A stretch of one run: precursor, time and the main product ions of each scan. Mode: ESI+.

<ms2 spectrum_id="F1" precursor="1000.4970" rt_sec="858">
<productMz>86.096 135.110 146.983 287.084 400.993 599.527 621.477 622.488 649.476 649.521 650.497 650.532 774.512 795.518 804.548 828.553 829.545 832.589 833.588 834.595 835.666 890.542</productMz>
<RelativeIntensity>43 20 63 17 17 17 39 17 22 65 32 29 23 22 19 21 45 100 38 69 17 17</RelativeIntensity>
</ms2>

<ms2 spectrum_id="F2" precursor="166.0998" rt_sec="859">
<productMz>97.077 108.044 124.085 125.083 126.054 126.096 135.963 135.985 139.965 148.087 166.100</productMz>
<RelativeIntensity>9 12 29 13 8 5 8 9 7 40 100</RelativeIntensity>
</ms2>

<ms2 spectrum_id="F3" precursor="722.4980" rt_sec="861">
<productMz>327.081 383.140 439.204 495.267 551.330 607.393 663.452 664.459 685.437 686.441</productMz>
<RelativeIntensity>6 7 5 13 8 4 14 8 100 35</RelativeIntensity>
</ms2>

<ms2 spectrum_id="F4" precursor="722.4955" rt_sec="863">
<productMz>327.077 383.141 439.204 495.267 551.327 663.456 664.458 685.436 686.440</productMz>
<RelativeIntensity>7 6 7 10 9 11 6 100 33</RelativeIntensity>
</ms2>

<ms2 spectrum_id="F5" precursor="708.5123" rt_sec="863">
<productMz>125.000 184.075 185.078 327.078 383.143 384.140 439.159 439.201 440.210 441.221 495.266 496.267 551.328 552.334 553.332 607.399 608.388 663.455 664.461 665.459 687.472 708.513</productMz>
<RelativeIntensity>6 55 17 31 33 11 7 34 7 7 86 22 58 26 7 35 9 100 30 10 8 62</RelativeIntensity>
</ms2>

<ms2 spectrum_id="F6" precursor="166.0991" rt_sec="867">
<productMz>81.040 84.071 107.058 110.021 120.079 123.053 124.086 125.084 137.083 137.107 140.082 148.087 154.971 166.101</productMz>
<RelativeIntensity>9 4 15 12 13 17 100 18 9 11 11 29 10 98</RelativeIntensity>
</ms2>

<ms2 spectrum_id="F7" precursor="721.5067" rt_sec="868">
<productMz>184.074 383.144 439.204 495.263 542.494 551.324 663.451 685.436 686.439 721.513</productMz>
<RelativeIntensity>7 7 5 7 6 5 9 100 15 5</RelativeIntensity>
</ms2>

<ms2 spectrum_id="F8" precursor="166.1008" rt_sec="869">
<productMz>83.064 97.075 97.961 109.073 121.075 123.105 124.089 125.081 127.083 147.087 148.064 148.089 149.088 149.110 166.102</productMz>
<RelativeIntensity>14 6 5 7 6 5 80 42 4 4 6 24 7 8 100</RelativeIntensity>
</ms2>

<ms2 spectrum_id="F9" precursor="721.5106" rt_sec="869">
<productMz>85.101 125.003 146.983 159.115 163.095 184.073 361.279 364.271 370.360 495.273 542.491 543.531 551.329 585.529 666.482 667.471 685.435 686.442 718.579 719.560 721.511</productMz>
<RelativeIntensity>5 8 8 5 4 29 8 12 5 6 21 5 6 4 8 4 100 14 12 6 5</RelativeIntensity>
</ms2>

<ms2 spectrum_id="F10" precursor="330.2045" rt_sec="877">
<productMz>124.087 125.072 148.084 165.114 166.094 166.116 200.861 207.124 208.130 230.142 330.203</productMz>
<RelativeIntensity>43 5 7 39 7 7 4 100 8 16 18</RelativeIntensity>
</ms2>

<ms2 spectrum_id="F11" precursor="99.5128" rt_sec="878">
<productMz>79.000 88.005 89.003 97.010 98.008</productMz>
<RelativeIntensity>18 74 11 100 14</RelativeIntensity>
</ms2>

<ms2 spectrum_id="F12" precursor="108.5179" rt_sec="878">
<productMz>88.005 89.004 96.013 97.010 98.016</productMz>
<RelativeIntensity>25 13 12 100 52</RelativeIntensity>
</ms2>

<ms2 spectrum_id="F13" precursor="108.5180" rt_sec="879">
<productMz>78.999 85.007 87.014 88.004 89.001 92.021 93.958 96.019 97.011 98.012 105.996 106.014</productMz>
<RelativeIntensity>15 23 19 100 19 20 9 25 86 56 17 52</RelativeIntensity>
</ms2>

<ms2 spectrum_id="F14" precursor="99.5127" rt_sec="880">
<productMz>78.999 79.997 88.005 89.002 96.011 97.010 98.007</productMz>
<RelativeIntensity>16 4 65 8 4 100 21</RelativeIntensity>
</ms2>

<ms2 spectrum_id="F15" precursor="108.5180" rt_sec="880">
<productMz>77.999 79.000 83.997 85.008 87.005 88.004 92.904 93.956 96.009 97.011 98.015 99.009 99.950 106.014</productMz>
<RelativeIntensity>13 13 9 12 67 37 6 8 100 57 97 8 8 6</RelativeIntensity>
</ms2>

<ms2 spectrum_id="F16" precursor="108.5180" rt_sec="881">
<productMz>77.999 86.005 87.004 88.005 88.023 94.012 96.010 97.010 98.013 99.014 106.014 107.017</productMz>
<RelativeIntensity>37 6 100 19 4 5 54 17 53 7 11 11</RelativeIntensity>
</ms2>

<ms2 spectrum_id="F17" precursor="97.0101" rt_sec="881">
<productMz>77.999 81.960 87.004 88.004 97.012</productMz>
<RelativeIntensity>45 10 100 39 31</RelativeIntensity>
</ms2>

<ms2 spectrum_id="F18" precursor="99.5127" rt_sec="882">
<productMz>76.935 77.999 78.999 85.022 87.005 88.005 89.003 90.946 92.006 92.999 96.010 96.100 97.010 97.996</productMz>
<RelativeIntensity>4 20 16 6 79 62 27 4 4 4 48 6 100 7</RelativeIntensity>
</ms2>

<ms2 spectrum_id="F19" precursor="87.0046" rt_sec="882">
<productMz>77.002 87.003</productMz>
<RelativeIntensity>74 100</RelativeIntensity>
</ms2>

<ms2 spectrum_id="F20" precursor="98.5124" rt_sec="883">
<productMz>78.000 79.000 82.997 87.004 88.005 90.946 96.010 96.033 97.010</productMz>
<RelativeIntensity>18 10 9 57 13 5 100 10 15</RelativeIntensity>
</ms2>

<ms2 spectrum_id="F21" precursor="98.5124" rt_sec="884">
<productMz>78.000 87.004 88.004 96.010 96.034 97.009</productMz>
<RelativeIntensity>10 100 11 60 5 11</RelativeIntensity>
</ms2>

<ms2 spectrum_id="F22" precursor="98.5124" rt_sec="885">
<productMz>77.999 79.001 82.995 83.997 85.021 87.005 87.085 88.004 90.949 96.009 96.032 97.011</productMz>
<RelativeIntensity>35 4 8 6 7 100 4 9 4 55 8 21</RelativeIntensity>
</ms2>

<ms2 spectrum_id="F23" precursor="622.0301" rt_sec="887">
<productMz>97.995 229.988 245.937 246.921 274.931 287.949 311.942 331.955 393.967 415.975 455.997 481.731 500.716 514.169 520.000 534.829 540.003 544.704 558.016 561.361 592.082 622.032</productMz>
<RelativeIntensity>4 4 6 9 5 10 5 9 11 8 5 4 5 4 4 4 11 4 5 4 4 100</RelativeIntensity>
</ms2>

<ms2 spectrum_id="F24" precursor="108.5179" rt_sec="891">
<productMz>78.000 81.939 82.980 85.005 86.010 87.005 88.023 96.010 97.001 97.029 98.010 99.012 105.016 105.040 106.033 106.875</productMz>
<RelativeIntensity>27 6 4 5 5 100 5 50 5 5 5 5 10 7 5 6</RelativeIntensity>
</ms2>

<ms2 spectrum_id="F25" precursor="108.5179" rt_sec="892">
<productMz>75.041 77.999 82.997 86.007 87.004 89.940 95.015 96.010 97.032 98.011 105.018</productMz>
<RelativeIntensity>6 46 13 11 100 10 9 76 10 5 11</RelativeIntensity>
</ms2>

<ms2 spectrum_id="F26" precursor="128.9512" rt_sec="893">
<productMz>82.064 86.095 88.968 89.939 90.950 97.018 99.947 100.032 100.993 104.967 106.033 106.941 112.047 114.971 115.964 118.967 125.991 126.962 128.952</productMz>
<RelativeIntensity>3 3 9 3 5 5 5 4 3 4 4 2 4 2 3 11 2 4 100</RelativeIntensity>
</ms2>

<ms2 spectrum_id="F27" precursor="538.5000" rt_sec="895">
<productMz>150.967 165.061 188.987 205.927 229.921 236.963 237.969 247.929 278.862 350.980 360.793 395.482 420.244 444.999 455.795 481.857 498.492 498.988 507.499 507.996 526.990 531.014</productMz>
<RelativeIntensity>13 17 13 13 16 18 14 13 12 12 15 13 13 13 12 12 72 23 100 21 16 14</RelativeIntensity>
</ms2>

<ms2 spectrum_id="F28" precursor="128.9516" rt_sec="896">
<productMz>82.066 83.051 84.080 86.018 88.933 88.969 96.963 98.951 100.074 101.016 103.945 104.966 106.963 111.972 112.958 113.036 113.961 114.916 118.944 119.019 119.026 128.952</productMz>
<RelativeIntensity>2 3 5 4 4 10 4 3 4 2 8 2 3 3 3 6 3 4 11 3 4 100</RelativeIntensity>
</ms2>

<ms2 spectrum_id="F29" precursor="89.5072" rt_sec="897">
<productMz>77.999 81.938 82.997 87.005</productMz>
<RelativeIntensity>13 4 5 100</RelativeIntensity>
</ms2>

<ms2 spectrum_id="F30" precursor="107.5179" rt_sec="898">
<productMz>77.999 81.939 82.995 86.007 87.005 87.026 87.925 88.931 90.904 96.010 97.936 98.018 98.940 99.013 99.948 100.945 105.937</productMz>
<RelativeIntensity>36 14 6 44 100 4 4 19 11 12 4 6 7 13 19 6 19</RelativeIntensity>
</ms2>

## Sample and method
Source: Homo sapiens
Instrument: maXis 4G
Preparation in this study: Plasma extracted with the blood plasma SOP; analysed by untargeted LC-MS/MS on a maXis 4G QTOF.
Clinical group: healthy
Material: blood plasma
Data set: Nobel twin study blood plasma
